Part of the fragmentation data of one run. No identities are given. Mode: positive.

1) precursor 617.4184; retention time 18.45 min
173.0804 11
201.0800 6
263.0222 6
263.2191 7
265.2650 7
327.2969 6
407.7261 6
415.9294 7
459.2794 6
479.4018 6
495.2760 6
542.3853 6
576.1342 6
614.4363 22
615.4360 6
615.4902 26
615.5391 8
617.4271 100

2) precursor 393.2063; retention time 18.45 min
158.9645 7
165.0518 5
181.1655 6
184.8834 5
211.0679 5
242.8407 6
253.0254 5
277.2012 5
280.1017 5
286.9955 7
289.1745 7
321.2506 6
332.9200 6
367.6759 7
374.2040 5
388.9305 7
391.2554 11
393.2084 100

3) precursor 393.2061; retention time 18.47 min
145.0136 7
172.0252 6
216.9315 6
221.1556 7
236.8882 6
243.9552 7
255.9304 6
276.1449 6
290.1430 6
295.2096 7
328.2443 7
333.2794 7
354.9718 6
364.1995 7
373.9420 6
375.1399 6
391.3222 8
393.2091 100

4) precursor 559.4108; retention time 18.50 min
53.9602 7
158.9668 8
195.0102 8
217.1102 7
238.0044 11
290.2479 7
293.1680 8
431.3885 8
447.4848 9
462.1923 8
469.4088 8
505.4436 7
506.4689 8
513.3768 12
528.4075 9
545.5224 13
557.4448 15
559.4158 100

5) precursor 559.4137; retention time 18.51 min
200.8541 5
211.7825 5
213.0153 7
243.9427 5
269.2527 5
322.1284 6
335.1969 5
353.2526 6
357.1613 5
375.2477 5
422.6985 6
422.9072 6
491.9723 6
525.3195 6
545.4995 5
556.3329 6
557.4342 8
559.4159 100

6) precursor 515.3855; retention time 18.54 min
151.8463 6
183.0400 6
229.0447 6
269.9717 6
279.2556 6
294.3587 6
296.9699 7
311.9156 6
330.2486 6
337.1602 6
453.7930 7
454.7687 6
471.6584 8
476.1776 6
478.3125 7
488.7769 6
513.4053 13
515.3918 100

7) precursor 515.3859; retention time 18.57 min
140.1395 4
173.0684 5
173.1051 5
182.0263 4
227.0610 4
231.9486 5
236.1261 4
251.9595 4
274.7939 4
283.1945 5
337.1457 4
363.7925 4
367.2598 6
448.3908 4
453.3396 4
513.2599 4
513.4155 11
515.3924 100

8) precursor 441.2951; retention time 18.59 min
158.9594 5
225.0382 5
263.8264 6
293.1580 5
332.9997 5
359.3625 5
367.1759 5
382.3463 5
399.2026 5
421.3632 8
423.3805 6
434.1842 5
436.4890 5
438.4123 14
439.2794 5
439.3587 9
439.4073 13
441.2985 100

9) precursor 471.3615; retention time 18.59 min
106.9677 6
129.9858 10
217.0919 5
226.9471 6
237.1028 6
252.2913 6
364.1312 6
372.1622 5
395.8732 6
409.3793 6
419.4925 6
438.0038 6
452.4448 7
453.3820 6
463.2160 6
469.3032 6
469.3254 9
471.3653 100

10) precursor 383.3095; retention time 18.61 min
100.1152 4
139.1470 4
155.0193 4
187.9847 4
191.9017 4
194.1526 5
202.0181 5
212.1391 4
214.9675 4
257.2057 4
277.9340 5
314.2014 5
321.1221 4
321.1542 4
341.0970 6
354.2674 4
362.7123 4
383.3149 100

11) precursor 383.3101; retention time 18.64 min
116.0518 7
165.9429 9
172.1194 9
232.9745 8
265.9613 7
273.2620 8
277.1317 9
277.9540 9
288.0452 12
301.8952 8
315.1476 8
320.3523 8
345.1636 8
381.2509 5
381.2933 10
381.3292 8
383.3084 100

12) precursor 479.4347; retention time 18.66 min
125.1077 16
193.0749 10
210.1172 10
225.1444 11
227.1686 10
251.1130 10
256.2634 9
320.3622 9
321.3226 31
421.3586 18
422.3641 10
441.2960 21
459.3892 10
461.4258 34
462.4266 30
463.4239 21
477.4263 12
479.4346 100

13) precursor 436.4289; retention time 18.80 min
97.0462 9
110.9858 11
111.1201 10
145.0711 9
272.1049 10
285.2743 12
301.2877 24
302.2893 9
339.3452 17
340.3511 12
357.3548 100
358.3571 37
359.3521 14
375.3712 10
380.3582 10
413.4109 16
421.3546 13
436.4287 14

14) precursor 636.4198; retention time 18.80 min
90.9758 9
91.9294 9
196.9859 11
209.1118 9
354.3308 10
365.1040 11
366.2230 9
410.2535 9
420.2246 9
438.2097 9
438.4329 10
467.3631 9
503.4145 9
573.4519 9
575.5844 9
633.4180 13
634.6066 13
636.4254 100

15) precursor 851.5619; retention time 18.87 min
334.7307 10
354.1173 8
420.2101 8
421.2285 8
431.3809 9
447.8093 8
452.1029 10
465.7036 9
528.7648 8
563.0283 8
636.4588 8
696.3045 8
761.3472 9
808.0042 19
808.5052 8
849.6265 10
849.6974 8
851.5624 100

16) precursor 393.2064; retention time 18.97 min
95.0216 9
132.9855 7
183.0561 7
226.9229 7
245.1565 7
251.1480 7
255.9366 8
257.9465 8
319.8640 6
323.3905 6
376.3318 7
379.2952 7
384.3705 8
384.8077 6
384.8585 9
391.1626 8
391.2559 7
393.2073 100

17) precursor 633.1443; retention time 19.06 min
115.0634 7
173.0778 13
188.1377 7
198.9971 7
217.1105 7
247.1774 7
328.2881 6
355.0736 8
396.2172 11
429.2512 6
438.2355 8
561.4832 9
562.4977 9
606.3649 6
618.3429 7
631.4409 16
631.5369 13
633.1517 100

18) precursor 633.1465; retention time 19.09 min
170.9617 10
173.0788 18
210.9925 9
225.0410 9
239.0004 9
242.9892 11
302.0435 10
321.1681 11
371.1042 11
373.0991 14
386.0112 9
396.2157 14
438.2104 9
630.5510 15
630.7866 10
631.4345 65
631.5342 15
633.1545 100

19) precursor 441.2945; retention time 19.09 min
124.8644 8
226.9589 8
246.2360 7
297.0556 8
298.3124 9
300.2303 8
315.1719 10
354.0161 8
358.3508 7
359.3575 10
376.9653 7
421.2224 8
438.2302 15
438.4128 39
439.2082 7
439.4169 28
439.6546 10
441.2939 100

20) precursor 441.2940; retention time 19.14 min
46.9698 8
95.0838 8
111.0593 8
294.7859 10
315.1510 8
360.3646 8
383.2970 9
384.3319 8
385.3236 12
421.3651 21
422.3674 13
423.3690 10
438.2336 11
438.4093 22
439.1909 8
439.2632 10
439.4055 17
441.2980 100

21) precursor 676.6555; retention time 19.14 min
99.0644 28
112.0831 27
355.0732 27
421.3644 38
442.8869 28
505.3190 30
591.4897 32
607.4597 43
610.2719 30
636.4338 39
637.4380 52
657.6508 86
658.6508 57
660.2770 28
671.3649 27
673.5825 35
674.4472 31
676.6500 100

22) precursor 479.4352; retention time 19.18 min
125.1025 8
135.0523 6
167.0598 6
246.2734 8
278.1560 8
321.3196 14
322.3246 6
365.2674 7
366.3104 8
417.2953 7
421.3650 23
423.3696 11
441.2959 9
461.4329 44
462.4258 16
477.3042 14
477.4259 12
479.4358 100

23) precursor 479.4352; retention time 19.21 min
125.1085 8
159.1100 8
161.1172 8
225.1400 26
260.1282 8
311.0024 8
321.3272 10
322.3347 8
415.7217 9
421.3593 13
423.3591 13
454.9132 8
461.4307 49
462.4344 33
463.4278 9
475.4745 8
477.4199 13
479.4364 100

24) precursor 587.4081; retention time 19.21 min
157.0779 8
173.0799 21
217.1017 12
231.1824 7
265.0919 8
288.9781 8
289.1202 7
293.1308 7
301.2141 7
317.2142 7
337.9266 8
499.4348 7
530.3130 9
558.3064 7
569.4982 7
584.5197 7
585.3235 16
587.4129 100

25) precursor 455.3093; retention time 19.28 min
117.0918 3
169.8707 2
223.0869 2
311.3502 3
325.1651 3
343.3024 3
347.0112 2
391.2419 2
396.3767 3
397.3717 4
411.4682 3
431.0630 3
431.2820 2
434.8524 2
452.3855 3
453.4357 5
453.7916 3
455.3127 100

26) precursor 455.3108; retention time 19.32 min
140.9579 5
229.1015 4
257.0327 4
263.7385 5
269.3044 4
286.2130 5
310.3176 4
315.1466 3
351.1602 3
352.9453 5
369.3177 4
385.1820 4
395.2032 4
396.3697 4
397.3705 4
412.9783 5
414.3466 4
455.3141 100

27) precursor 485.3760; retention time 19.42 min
127.0625 8
135.1195 7
172.1140 11
203.0037 8
207.0291 10
217.1163 7
281.1418 7
321.2004 8
351.1536 7
355.2832 7
411.1652 8
415.3529 7
432.9326 9
444.1233 9
447.1568 7
482.2574 8
483.3101 14
485.3787 100

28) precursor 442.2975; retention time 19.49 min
161.0262 31
163.0073 30
173.0840 25
222.9885 25
225.7731 26
279.3457 29
296.9493 25
333.1121 27
373.1186 30
377.2089 27
388.1379 27
421.3532 27
427.3926 42
439.2792 38
439.4120 38
440.2558 27
440.4072 44
442.2968 100

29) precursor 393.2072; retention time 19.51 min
111.9587 7
121.1011 5
135.1286 6
149.0145 5
167.1807 6
204.9677 5
213.8875 7
280.8746 5
286.0248 6
287.1266 6
309.2041 5
322.9432 6
324.7233 5
328.7527 7
333.7843 6
345.0558 6
391.2839 6
393.2087 100

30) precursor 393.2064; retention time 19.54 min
133.8613 5
187.9461 6
242.9176 5
259.8678 6
260.8216 5
291.0791 5
292.1871 4
327.3609 5
337.1890 5
338.8943 5
371.1371 5
376.3507 5
379.3142 5
387.8862 5
390.3203 4
391.1699 6
391.2335 5
393.2086 100

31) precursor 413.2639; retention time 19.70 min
138.0668 8
156.9982 8
170.9945 8
175.9660 8
182.9621 8
209.1149 7
216.0854 7
219.1388 7
280.2216 8
301.1429 9
313.2108 8
329.1719 7
349.1575 7
350.2667 8
365.8083 8
388.1105 8
411.3073 17
413.2672 100

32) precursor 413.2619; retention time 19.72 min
209.0802 5
216.9140 6
242.0130 6
287.0257 6
301.1404 10
304.9632 5
323.2225 5
329.2620 6
336.2764 5
352.3368 6
370.1605 5
371.1605 5
372.1544 5
372.1966 5
379.1636 6
389.1382 7
411.3029 9
413.2645 100

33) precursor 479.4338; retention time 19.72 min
103.0597 11
130.1638 11
153.0406 10
154.1531 12
157.1078 11
167.0753 11
321.3232 21
327.2462 11
341.1115 12
355.2630 13
356.2780 10
413.2678 20
421.3573 22
423.4109 10
461.4255 52
462.4333 13
477.3075 13
479.4379 100

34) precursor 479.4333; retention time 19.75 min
125.1051 9
207.1275 10
209.1115 10
227.1117 9
255.7167 11
279.8779 10
321.3251 23
322.3225 15
323.1866 10
405.6942 9
413.2629 9
421.3580 13
429.9884 10
449.3600 12
461.4271 67
462.4348 24
463.4357 26
479.4375 100

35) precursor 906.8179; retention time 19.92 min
158.9607 14
226.9527 100
250.9745 10
294.9413 15
362.7991 11
362.9247 38
430.9097 47
431.9264 16
462.4577 10
498.9043 24
634.8740 17
636.4261 19
702.8641 11
770.8549 39
770.9161 12
772.4030 13
838.8247 24
906.8304 13

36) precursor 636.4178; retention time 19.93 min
158.9651 21
159.9696 4
183.9241 4
226.9516 63
227.9561 10
294.9449 7
362.9243 35
396.2112 10
397.2081 5
422.2094 5
424.2083 5
430.9104 25
438.2244 13
498.8961 11
566.8726 6
633.6038 6
634.8938 5
636.4202 100

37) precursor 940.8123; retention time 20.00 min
103.0318 10
158.9661 21
175.0406 10
226.9524 100
227.9485 16
242.9277 11
362.9315 18
386.3680 11
430.9133 39
498.8911 16
566.8863 22
634.8752 15
702.8597 16
770.8614 12
838.8366 14
872.8394 12
906.8197 16
906.8408 20

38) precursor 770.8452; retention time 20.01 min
158.9644 33
226.9518 100
227.9566 6
228.9572 6
294.9409 5
362.9262 28
430.9123 29
431.9295 6
498.9017 31
566.8847 11
567.8782 7
634.8813 19
636.4219 15
637.4213 9
638.4266 7
702.8673 9
704.4149 7
770.8403 6

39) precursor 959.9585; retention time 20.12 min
199.1230 10
288.9252 10
338.0232 10
364.6743 9
409.4999 10
516.7828 9
519.2744 8
618.4308 7
718.8468 8
739.1379 8
784.1414 8
808.0524 7
809.5071 7
811.9836 9
912.2225 11
957.9567 12
958.0077 9
959.9667 100

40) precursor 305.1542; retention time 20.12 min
61.9075 6
151.8684 6
162.8777 7
184.8810 6
208.8859 7
235.8936 6
237.8650 7
242.8590 6
244.9291 7
252.8669 6
254.8901 6
255.8730 6
257.9306 6
261.9062 6
263.9071 11
273.2156 6
303.2069 6
305.1561 100

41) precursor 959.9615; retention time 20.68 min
545.7402 6
651.0764 5
761.5051 6
775.5030 6
837.1228 6
850.5767 6
850.7393 5
893.5501 5
937.9664 6
945.3627 6
956.6747 5
957.9978 6
959.9628 100

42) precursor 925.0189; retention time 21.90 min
321.9205 2
341.9278 2
410.3500 2
430.6782 1
494.4915 2
545.9874 1
547.5883 2
584.7452 2
601.9802 2
677.9642 3
755.2303 2
789.9907 4
804.9095 2
921.4971 2
922.0115 100
922.1276 3
922.2396 2
923.0070 29

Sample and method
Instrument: maXis
Run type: blank
Dataset: Lichen isolates
MassIVE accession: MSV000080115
